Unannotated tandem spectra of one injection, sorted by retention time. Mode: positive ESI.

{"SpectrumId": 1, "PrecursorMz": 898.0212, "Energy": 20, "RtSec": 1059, "mass": [268.999, 433.007, 515.011, 516.012, 597.014, 679.015, 761.022, 843.015], "intensity": [0.53, 0.50, 1.00, 0.16, 0.32, 0.36, 0.19, 0.20]}

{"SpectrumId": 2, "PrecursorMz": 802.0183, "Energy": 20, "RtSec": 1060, "mass": [104.993, 186.996, 268.998, 270.000, 351.002, 433.006, 434.011, 435.008, 515.009, 516.014, 517.017, 597.013, 598.012, 679.016, 680.016, 761.017, 762.018], "intensity": [0.04, 0.07, 0.51, 0.03, 0.12, 0.70, 0.09, 0.03, 1.00, 0.12, 0.04, 0.36, 0.07, 0.21, 0.06, 0.18, 0.04]}

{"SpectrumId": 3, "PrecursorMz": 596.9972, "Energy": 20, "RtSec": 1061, "mass": [104.992, 186.996, 268.998, 270.001, 351.001, 433.005, 434.009, 515.008, 516.012], "intensity": [0.15, 0.33, 1.00, 0.06, 0.06, 0.38, 0.04, 0.29, 0.05]}

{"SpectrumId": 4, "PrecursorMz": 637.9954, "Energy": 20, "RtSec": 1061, "mass": [104.992, 186.996, 268.998, 270.001, 351.001, 433.005, 434.008, 515.009, 516.011, 597.010, 598.016], "intensity": [0.17, 0.26, 1.00, 0.07, 0.12, 0.56, 0.07, 0.53, 0.08, 0.17, 0.03]}

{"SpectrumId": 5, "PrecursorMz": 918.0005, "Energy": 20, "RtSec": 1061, "mass": [268.999, 350.998, 433.004, 500.993, 515.009, 516.011, 582.994, 597.009, 665.002, 679.016, 761.019, 829.001, 843.022, 911.013], "intensity": [0.48, 0.13, 0.60, 0.33, 1.00, 0.15, 0.11, 0.40, 0.13, 0.39, 0.23, 0.19, 0.30, 0.09]}

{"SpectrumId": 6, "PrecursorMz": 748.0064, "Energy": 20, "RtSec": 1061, "mass": [104.991, 186.996, 254.982, 268.998, 336.987, 351.001, 418.989, 433.005, 434.009, 500.992, 501.998, 515.008, 516.008, 582.996, 584.000, 597.009, 664.999, 679.020], "intensity": [0.07, 0.13, 0.20, 1.00, 0.10, 0.15, 0.40, 0.80, 0.11, 0.47, 0.08, 0.57, 0.08, 0.43, 0.07, 0.26, 0.19, 0.07]}

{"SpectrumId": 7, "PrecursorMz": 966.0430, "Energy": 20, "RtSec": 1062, "mass": [268.998, 351.003, 433.005, 434.009, 515.008, 516.014, 597.012, 598.015, 679.017, 680.021, 761.023, 843.020, 844.020, 925.026, 926.030], "intensity": [0.26, 0.11, 0.64, 0.10, 1.00, 0.15, 0.52, 0.10, 0.57, 0.10, 0.42, 0.45, 0.13, 0.30, 0.10]}

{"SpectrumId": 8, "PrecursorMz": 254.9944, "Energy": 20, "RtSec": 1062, "mass": [90.977, 104.993, 172.981, 186.996], "intensity": [0.23, 1.00, 0.03, 0.06]}

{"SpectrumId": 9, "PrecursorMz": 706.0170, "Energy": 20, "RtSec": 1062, "mass": [104.994, 186.997, 254.982, 268.999, 351.002, 418.990, 433.006, 500.995, 515.009, 597.010, 679.015], "intensity": [0.13, 0.29, 0.13, 1.00, 0.14, 0.12, 0.67, 0.14, 0.65, 0.18, 0.13]}

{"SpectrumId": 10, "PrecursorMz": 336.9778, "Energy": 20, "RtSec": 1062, "mass": [90.977, 104.992, 105.996, 172.981, 186.996, 254.982, 268.998], "intensity": [0.10, 1.00, 0.03, 0.12, 0.34, 0.11, 0.12]}

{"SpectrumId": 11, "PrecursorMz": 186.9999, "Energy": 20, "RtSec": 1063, "mass": [104.992, 105.996], "intensity": [1.00, 0.02]}

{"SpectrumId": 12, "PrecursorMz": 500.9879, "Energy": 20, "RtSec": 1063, "mass": [90.977, 104.993, 172.980, 186.996, 188.000, 254.983, 255.985, 268.998, 270.002, 336.986, 351.003, 418.988, 419.994, 433.005, 434.008, 500.994], "intensity": [0.04, 0.54, 0.10, 0.73, 0.02, 0.41, 0.03, 1.00, 0.07, 0.07, 0.08, 0.28, 0.03, 0.20, 0.03, 0.04]}

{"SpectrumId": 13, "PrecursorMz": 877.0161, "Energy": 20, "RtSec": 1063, "mass": [268.997, 351.000, 418.988, 433.006, 434.008, 500.992, 515.010, 516.011, 582.997, 597.011, 664.999, 679.014, 746.996, 761.018, 829.011, 843.016], "intensity": [0.34, 0.13, 0.12, 0.79, 0.09, 0.22, 1.00, 0.16, 0.14, 0.30, 0.15, 0.36, 0.14, 0.26, 0.13, 0.17]}

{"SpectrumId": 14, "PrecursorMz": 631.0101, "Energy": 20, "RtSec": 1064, "mass": [104.992, 186.996, 254.982, 268.997, 270.002, 351.001, 418.989, 433.003, 434.009, 500.993, 501.997, 515.009, 516.015, 582.997, 597.011], "intensity": [0.17, 0.28, 0.10, 1.00, 0.09, 0.10, 0.14, 0.51, 0.06, 0.17, 0.03, 0.42, 0.07, 0.08, 0.12]}

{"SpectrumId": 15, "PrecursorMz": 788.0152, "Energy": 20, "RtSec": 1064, "mass": [268.998, 351.001, 418.993, 433.006, 500.992, 515.008, 516.010, 597.014, 679.014], "intensity": [1.00, 0.20, 0.12, 0.88, 0.20, 1.00, 0.15, 0.28, 0.21]}

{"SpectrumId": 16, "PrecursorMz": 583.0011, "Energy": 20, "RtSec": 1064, "mass": [104.993, 172.979, 186.996, 254.982, 268.998, 270.001, 336.989, 351.000, 418.988, 419.989, 433.005, 434.008, 500.995, 501.990, 515.009, 516.010, 582.998], "intensity": [0.17, 0.04, 0.37, 0.35, 1.00, 0.08, 0.03, 0.06, 0.33, 0.03, 0.29, 0.04, 0.27, 0.04, 0.11, 0.02, 0.04]}

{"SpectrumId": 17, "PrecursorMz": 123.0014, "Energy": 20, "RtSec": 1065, "mass": [81.031], "intensity": [1.00]}

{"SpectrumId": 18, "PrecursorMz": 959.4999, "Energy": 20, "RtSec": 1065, "mass": [268.998, 433.005, 500.995, 515.011, 516.014, 597.014, 664.995, 679.018, 761.019, 843.020, 925.024], "intensity": [0.44, 0.69, 0.24, 1.00, 0.22, 0.37, 0.18, 0.38, 0.27, 0.36, 0.17]}

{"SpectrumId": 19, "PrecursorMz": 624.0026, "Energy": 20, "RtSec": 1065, "mass": [104.992, 186.996, 254.982, 268.999, 350.999, 418.992, 433.006, 500.996, 515.011], "intensity": [0.21, 0.29, 0.23, 1.00, 0.13, 0.18, 0.43, 0.22, 0.23]}

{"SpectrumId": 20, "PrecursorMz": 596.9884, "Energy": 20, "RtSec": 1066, "mass": [104.993, 186.996, 268.998, 270.001, 351.001, 433.005, 434.008, 515.008, 516.013], "intensity": [0.15, 0.32, 1.00, 0.06, 0.06, 0.40, 0.05, 0.31, 0.04]}

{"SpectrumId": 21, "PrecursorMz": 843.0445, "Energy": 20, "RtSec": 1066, "mass": [186.995, 268.998, 351.001, 433.004, 434.009, 515.009, 516.012, 517.016, 597.010, 598.016, 679.014, 680.020, 681.020, 761.015, 762.023], "intensity": [0.02, 0.23, 0.08, 0.54, 0.07, 1.00, 0.12, 0.03, 0.18, 0.05, 0.36, 0.06, 0.02, 0.10, 0.03]}

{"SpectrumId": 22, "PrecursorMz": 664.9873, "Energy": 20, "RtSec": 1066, "mass": [104.992, 186.995, 254.983, 268.998, 269.999, 336.986, 351.003, 418.991, 419.997, 433.007, 434.006, 500.993, 501.997, 515.009, 516.012, 582.993, 597.016], "intensity": [0.06, 0.15, 0.22, 1.00, 0.06, 0.06, 0.11, 0.27, 0.04, 0.30, 0.04, 0.56, 0.09, 0.37, 0.06, 0.05, 0.05]}

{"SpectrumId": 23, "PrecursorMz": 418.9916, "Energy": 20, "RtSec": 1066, "mass": [90.977, 104.993, 105.996, 172.980, 186.996, 187.998, 254.982, 255.986, 268.998, 270.001], "intensity": [0.09, 1.00, 0.03, 0.10, 0.51, 0.02, 0.27, 0.02, 0.46, 0.04]}

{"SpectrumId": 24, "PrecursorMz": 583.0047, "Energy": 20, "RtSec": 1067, "mass": [104.993, 172.980, 186.996, 254.982, 268.998, 270.002, 336.985, 351.001, 418.989, 419.992, 433.006, 434.011, 500.995, 501.999, 515.007, 583.000], "intensity": [0.19, 0.03, 0.37, 0.35, 1.00, 0.08, 0.04, 0.08, 0.37, 0.04, 0.32, 0.04, 0.28, 0.04, 0.13, 0.04]}

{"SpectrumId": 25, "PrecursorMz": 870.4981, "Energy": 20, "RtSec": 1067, "mass": [268.998, 433.005, 500.994, 515.010, 597.010, 679.013, 843.022], "intensity": [0.55, 0.87, 0.18, 1.00, 0.30, 0.31, 0.21]}

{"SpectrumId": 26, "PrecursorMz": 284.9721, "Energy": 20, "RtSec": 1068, "mass": [104.993], "intensity": [1.00]}

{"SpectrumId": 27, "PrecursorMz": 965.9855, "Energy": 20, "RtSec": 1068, "mass": [268.997, 433.005, 515.009, 516.016, 597.011, 679.014, 761.011, 843.022, 925.033], "intensity": [0.27, 0.46, 1.00, 0.13, 0.36, 0.49, 0.29, 0.39, 0.23]}

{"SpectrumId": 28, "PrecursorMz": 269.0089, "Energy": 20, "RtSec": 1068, "mass": [104.993, 105.996, 186.996], "intensity": [1.00, 0.02, 0.10]}

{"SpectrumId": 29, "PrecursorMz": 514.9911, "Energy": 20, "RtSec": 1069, "mass": [104.992, 186.996, 187.999, 268.998, 270.001, 351.001, 433.005, 434.009], "intensity": [0.45, 0.68, 0.03, 1.00, 0.06, 0.11, 0.33, 0.04]}

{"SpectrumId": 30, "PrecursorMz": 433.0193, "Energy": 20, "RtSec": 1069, "mass": [104.993, 105.996, 186.996, 187.999, 268.998, 270.001], "intensity": [1.00, 0.02, 0.59, 0.02, 0.61, 0.04]}

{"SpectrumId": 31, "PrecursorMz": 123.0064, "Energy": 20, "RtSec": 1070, "mass": [81.032], "intensity": [1.00]}

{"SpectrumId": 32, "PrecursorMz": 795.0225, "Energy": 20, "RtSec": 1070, "mass": [268.998, 351.001, 418.988, 433.004, 434.016, 500.997, 515.009, 516.015, 582.997, 597.012, 664.998, 679.009, 761.019], "intensity": [0.89, 0.15, 0.19, 0.78, 0.11, 0.30, 1.00, 0.13, 0.22, 0.38, 0.16, 0.24, 0.16]}

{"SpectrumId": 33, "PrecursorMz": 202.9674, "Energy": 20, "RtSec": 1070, "mass": [104.992], "intensity": [1.00]}

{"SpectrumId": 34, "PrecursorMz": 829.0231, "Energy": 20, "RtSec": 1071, "mass": [268.999, 351.002, 418.989, 433.005, 500.995, 515.011, 516.014, 582.994, 597.019, 665.001, 679.016, 746.995], "intensity": [0.50, 0.19, 0.28, 0.83, 0.64, 1.00, 0.12, 0.16, 0.15, 0.52, 0.32, 0.19]}

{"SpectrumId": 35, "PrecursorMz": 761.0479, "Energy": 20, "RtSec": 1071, "mass": [104.992, 186.996, 268.998, 270.003, 351.000, 433.005, 434.010, 435.009, 515.010, 516.012, 517.012, 597.011, 598.015, 599.016, 679.017, 680.023], "intensity": [0.03, 0.09, 0.74, 0.05, 0.14, 1.00, 0.11, 0.03, 0.86, 0.12, 0.03, 0.61, 0.11, 0.03, 0.23, 0.05]}

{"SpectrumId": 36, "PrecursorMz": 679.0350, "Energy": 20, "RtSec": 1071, "mass": [104.992, 186.996, 268.998, 270.003, 351.001, 433.005, 434.009, 515.009, 516.013, 517.016, 597.012, 598.015], "intensity": [0.06, 0.13, 1.00, 0.07, 0.18, 0.62, 0.08, 0.91, 0.14, 0.03, 0.12, 0.02]}

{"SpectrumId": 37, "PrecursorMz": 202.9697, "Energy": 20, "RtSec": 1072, "mass": [104.993], "intensity": [1.00]}

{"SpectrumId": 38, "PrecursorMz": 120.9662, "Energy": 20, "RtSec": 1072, "mass": [81.031], "intensity": [1.00]}

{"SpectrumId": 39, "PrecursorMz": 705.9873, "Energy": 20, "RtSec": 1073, "mass": [186.997, 254.983, 268.998, 351.001, 418.989, 433.006, 500.991, 515.008, 597.009], "intensity": [0.29, 0.28, 1.00, 0.18, 0.22, 0.94, 0.32, 0.72, 0.21]}

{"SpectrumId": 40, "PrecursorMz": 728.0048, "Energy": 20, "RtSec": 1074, "mass": [268.999, 284.973, 433.006, 448.979, 515.009, 597.019], "intensity": [1.00, 0.22, 0.54, 0.27, 0.58, 0.17]}

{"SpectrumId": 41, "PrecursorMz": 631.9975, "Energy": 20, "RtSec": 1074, "mass": [104.993, 186.995, 254.983, 268.998, 270.001, 351.002, 418.989, 433.007, 434.010, 500.993, 515.009, 516.012, 582.996, 597.014], "intensity": [0.15, 0.28, 0.12, 1.00, 0.07, 0.13, 0.10, 0.44, 0.08, 0.18, 0.38, 0.05, 0.09, 0.11]}

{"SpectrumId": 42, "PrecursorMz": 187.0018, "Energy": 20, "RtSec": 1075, "mass": [104.993, 105.996], "intensity": [1.00, 0.02]}

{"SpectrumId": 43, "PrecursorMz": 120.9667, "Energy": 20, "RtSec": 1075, "mass": [81.031], "intensity": [1.00]}

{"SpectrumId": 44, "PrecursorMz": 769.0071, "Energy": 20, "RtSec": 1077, "mass": [268.999, 284.973, 433.006, 448.982, 515.009, 530.980, 597.002], "intensity": [0.81, 0.69, 0.71, 0.63, 1.00, 0.64, 0.28]}

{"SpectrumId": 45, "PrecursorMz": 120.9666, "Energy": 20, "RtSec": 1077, "mass": [81.031], "intensity": [1.00]}

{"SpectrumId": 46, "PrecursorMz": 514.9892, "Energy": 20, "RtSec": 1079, "mass": [104.993, 186.996, 188.000, 268.998, 270.001, 284.972, 351.001, 433.006, 434.009], "intensity": [0.43, 0.64, 0.03, 1.00, 0.06, 0.03, 0.13, 0.44, 0.04]}

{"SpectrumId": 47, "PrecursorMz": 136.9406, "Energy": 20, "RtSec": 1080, "mass": [81.031], "intensity": [1.00]}

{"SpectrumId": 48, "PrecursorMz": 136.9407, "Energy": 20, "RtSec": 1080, "mass": [81.032], "intensity": [1.00]}

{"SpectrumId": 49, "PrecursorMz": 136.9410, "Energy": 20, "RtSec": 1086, "mass": [81.031], "intensity": [1.00]}

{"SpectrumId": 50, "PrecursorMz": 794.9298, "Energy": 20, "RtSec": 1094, "mass": [284.971, 300.946, 448.979, 464.953, 530.982, 532.939, 546.959, 628.958, 792.966], "intensity": [0.63, 1.00, 0.60, 0.88, 0.38, 0.29, 0.47, 0.47, 0.33]}

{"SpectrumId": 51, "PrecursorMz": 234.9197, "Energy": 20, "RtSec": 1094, "mass": [136.940], "intensity": [1.00]}

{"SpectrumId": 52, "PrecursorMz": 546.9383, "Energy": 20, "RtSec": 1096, "mass": [120.967, 122.925, 136.941, 138.939, 202.969, 218.944, 268.998, 284.973, 286.931, 300.946, 302.944, 316.919, 382.951, 448.980, 450.940, 464.955, 465.958, 466.958], "intensity": [0.22, 0.06, 1.00, 0.14, 0.38, 0.38, 0.07, 0.61, 0.07, 0.57, 0.10, 0.09, 0.28, 0.19, 0.08, 0.49, 0.07, 0.07]}

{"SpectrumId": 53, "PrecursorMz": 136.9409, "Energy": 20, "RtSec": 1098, "mass": [81.031], "intensity": [1.00]}

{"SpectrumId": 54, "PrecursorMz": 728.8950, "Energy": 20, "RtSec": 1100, "mass": [136.940, 218.942, 284.972, 300.946, 316.922, 382.947, 464.952, 480.929, 546.962, 548.915, 562.931], "intensity": [0.35, 0.42, 0.43, 1.00, 0.38, 0.40, 0.46, 0.38, 0.64, 0.37, 0.71]}

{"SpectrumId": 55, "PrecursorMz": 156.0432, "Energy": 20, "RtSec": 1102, "mass": [156.043], "intensity": [1.00]}

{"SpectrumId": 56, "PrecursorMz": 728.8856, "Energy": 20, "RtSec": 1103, "mass": [300.946, 316.922, 464.953, 546.955, 562.930], "intensity": [1.00, 0.60, 0.66, 0.41, 0.71]}

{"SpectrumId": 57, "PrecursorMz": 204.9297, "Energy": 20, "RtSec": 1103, "mass": [104.992, 120.967], "intensity": [0.37, 1.00]}

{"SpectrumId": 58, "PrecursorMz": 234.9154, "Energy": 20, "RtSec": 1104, "mass": [136.941], "intensity": [1.00]}

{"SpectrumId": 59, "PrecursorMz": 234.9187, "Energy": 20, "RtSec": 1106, "mass": [136.942, 138.939], "intensity": [1.00, 0.14]}

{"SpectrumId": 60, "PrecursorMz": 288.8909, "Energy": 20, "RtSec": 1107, "mass": [122.925, 124.924, 136.941], "intensity": [0.62, 0.21, 1.00]}

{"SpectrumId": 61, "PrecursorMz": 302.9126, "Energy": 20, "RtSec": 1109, "mass": [122.926, 136.941, 138.939, 218.943], "intensity": [0.10, 1.00, 0.25, 0.07]}

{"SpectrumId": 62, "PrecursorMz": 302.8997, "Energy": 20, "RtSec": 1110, "mass": [122.925, 136.941, 138.940, 218.943], "intensity": [0.12, 1.00, 0.18, 0.06]}

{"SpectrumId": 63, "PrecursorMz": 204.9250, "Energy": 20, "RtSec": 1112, "mass": [120.967], "intensity": [1.00]}

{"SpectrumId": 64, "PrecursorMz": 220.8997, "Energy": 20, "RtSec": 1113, "mass": [136.941, 138.939], "intensity": [1.00, 0.29]}

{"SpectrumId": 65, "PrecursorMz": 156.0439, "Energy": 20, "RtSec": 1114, "mass": [98.975], "intensity": [1.00]}

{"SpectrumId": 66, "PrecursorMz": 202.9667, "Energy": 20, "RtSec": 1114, "mass": [120.966, 122.925], "intensity": [1.00, 0.87]}

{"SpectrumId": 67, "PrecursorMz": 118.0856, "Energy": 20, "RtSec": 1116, "mass": [118.086], "intensity": [1.00]}

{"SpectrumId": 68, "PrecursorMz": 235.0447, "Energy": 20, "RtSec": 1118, "mass": [136.941], "intensity": [1.00]}

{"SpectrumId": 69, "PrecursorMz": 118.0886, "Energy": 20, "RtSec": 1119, "mass": [72.082, 118.088], "intensity": [0.75, 1.00]}

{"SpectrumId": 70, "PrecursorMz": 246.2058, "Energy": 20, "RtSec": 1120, "mass": [246.207], "intensity": [1.00]}

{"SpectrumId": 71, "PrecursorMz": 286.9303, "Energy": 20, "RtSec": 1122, "mass": [120.967, 136.942], "intensity": [0.94, 1.00]}

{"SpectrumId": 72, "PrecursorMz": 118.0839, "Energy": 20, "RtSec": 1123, "mass": [118.088], "intensity": [1.00]}

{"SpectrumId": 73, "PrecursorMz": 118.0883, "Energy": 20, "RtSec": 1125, "mass": [118.088], "intensity": [1.00]}

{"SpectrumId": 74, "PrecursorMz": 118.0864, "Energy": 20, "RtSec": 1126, "mass": [118.087], "intensity": [1.00]}

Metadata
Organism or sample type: Homo sapiens
MS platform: Bruker Impact II QqTOF
Preparation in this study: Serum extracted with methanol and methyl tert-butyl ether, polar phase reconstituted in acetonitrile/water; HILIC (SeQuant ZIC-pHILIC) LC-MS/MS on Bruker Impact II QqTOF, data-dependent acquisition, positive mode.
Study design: Serum metabolomics of adults with NAFLD-related cirrhosis, grouped as compensated or decompensated at baseline. The study asks whether serum metabolic signatures support gut microbial signatures of hepatic decompensation.
Method: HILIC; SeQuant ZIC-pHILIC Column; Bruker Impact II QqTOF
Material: serum
Clinical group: compensated NAFLD-related cirrhosis
Project: Cirrhosis-related metabolomics study
Repository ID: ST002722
